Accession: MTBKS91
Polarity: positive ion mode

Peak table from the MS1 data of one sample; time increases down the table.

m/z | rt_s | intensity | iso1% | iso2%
423.212 | 408 | 1.3e6 | 22 | -
234.116 | 408 | 1.0e6 | 13 | 4
812.443 | 408 | 5.2e5 | 53 | -
148.638 | 410 | 1.5e6 | - | -
387.201 | 410 | 6.2e5 | 18 | -
814.459 | 412 | 9.1e6 | 45 | 12
644.320 | 412 | 6.9e6 | 64 | -
295.102 | 412 | 6.1e6 | 12 | 2
457.155 | 412 | 4.8e6 | 19 | 2
1270.608 | 412 | 3.4e6 | 61 | 20
325.113 | 412 | 2.3e6 | 15 | -
652.406 | 412 | 2.2e6 | 36 | -
135.117 | 412 | 9.2e5 | - | -
304.248 | 412 | 8.2e5 | - | -
554.781 | 412 | 7.9e5 | 49 | -
635.807 | 412 | 6.9e5 | 65 | -
163.060 | 412 | 6.9e5 | - | -
153.127 | 412 | 5.7e5 | - | -
619.208 | 412 | 4.9e5 | 24 | -
632.320 | 414 | 5.1e6 | 60 | -
790.459 | 414 | 4.4e6 | 41 | 9
628.406 | 414 | 1.0e6 | 33 | -
1246.609 | 414 | 8.1e5 | 68 | -
214.180 | 414 | 7.3e5 | - | -
542.781 | 414 | 6.7e5 | 65 | -
743.203 | 416 | 4.9e6 | 35 | 8
490.228 | 418 | 3.5e6 | 24 | 3
189.127 | 418 | 2.1e6 | 12 | -
225.148 | 418 | 8.0e5 | 12 | -
455.191 | 418 | 7.2e5 | 22 | -
102.091 | 422 | 4.4e6 | - | -
209.153 | 422 | 6.5e5 | 12 | -
378.176 | 423 | 9.7e5 | 13 | -
361.149 | 423 | 6.8e5 | - | -
414.233 | 423 | 5.9e5 | - | -
473.202 | 425 | 2.0e6 | 23 | -
368.155 | 425 | 1.4e6 | 14 | -
364.196 | 425 | 8.0e5 | 15 | -
689.335 | 425 | 6.9e5 | - | -
976.512 | 427 | 1.2e6 | 51 | 15
